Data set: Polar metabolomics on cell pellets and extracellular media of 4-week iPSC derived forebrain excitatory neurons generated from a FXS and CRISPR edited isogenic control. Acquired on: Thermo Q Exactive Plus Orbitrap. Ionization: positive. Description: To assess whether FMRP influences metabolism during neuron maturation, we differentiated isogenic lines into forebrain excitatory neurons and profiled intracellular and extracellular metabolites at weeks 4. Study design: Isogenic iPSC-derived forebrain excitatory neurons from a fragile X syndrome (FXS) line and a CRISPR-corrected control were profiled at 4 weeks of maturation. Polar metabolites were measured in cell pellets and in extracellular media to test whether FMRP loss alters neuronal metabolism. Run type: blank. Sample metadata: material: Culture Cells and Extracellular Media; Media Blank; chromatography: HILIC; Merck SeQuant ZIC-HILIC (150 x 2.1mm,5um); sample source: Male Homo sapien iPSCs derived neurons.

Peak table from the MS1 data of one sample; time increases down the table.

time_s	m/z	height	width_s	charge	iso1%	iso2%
157	142.086	2.9e5	105	-	-	-
157	843.160	2.3e5	40	1	39	-
157	799.196	1.7e5	11	-	-	-
157	224.112	1.3e5	26	-	-	-
157	100.025	9.5e4	24	-	-	-
157	176.071	8.1e4	13	-	-	-
157	478.079	7.6e4	37	-	-	-
157	200.093	6.9e4	16	-	-	-
157	400.136	6.5e4	31	-	-	-
158	444.065	3.4e5	31	-	-	-
158	400.080	1.5e5	16	-	-	-
158	200.237	7.9e4	30	-	-	-
158	400.066	6.4e4	16	-	-	-
158	170.129	5.6e4	33	-	-	-
160	173.071	5.1e5	17	-	-	-
160	164.093	3.2e5	147	-	-	-
160	116.107	2.2e5	146	-	-	-
160	198.053	1.8e5	13	-	-	-
160	89.071	1.7e5	153	-	-	-
160	222.053	1.7e5	17	-	-	-
160	176.082	8.6e4	80	-	-	-
160	228.124	8.1e4	33	-	-	-
160	160.087	7.5e4	19	-	-	-
160	164.118	7.5e4	61	-	-	-
160	229.119	7.0e4	68	-	-	-
160	226.084	6.9e4	11	-	-	-
160	328.296	6.7e4	20	-	-	-
160	158.165	6.5e4	10	-	-	-
160	228.145	5.0e4	16	-	-	-
161	102.128	7.1e5	83	1	8	-
161	181.026	5.4e5	14	-	-	-
161	112.051	3.6e5	147	-	-	-
161	176.093	1.6e5	147	-	-	-
161	173.082	1.4e5	31	-	-	-
161	154.061	8.4e4	67	-	-	-
161	194.092	8.1e4	71	-	-	-
161	164.101	7.9e4	40	-	-	-
161	168.069	5.6e4	13	-	-	-
162	137.071	3.8e5	21	-	-	-
162	136.022	1.8e5	150	-	-	-
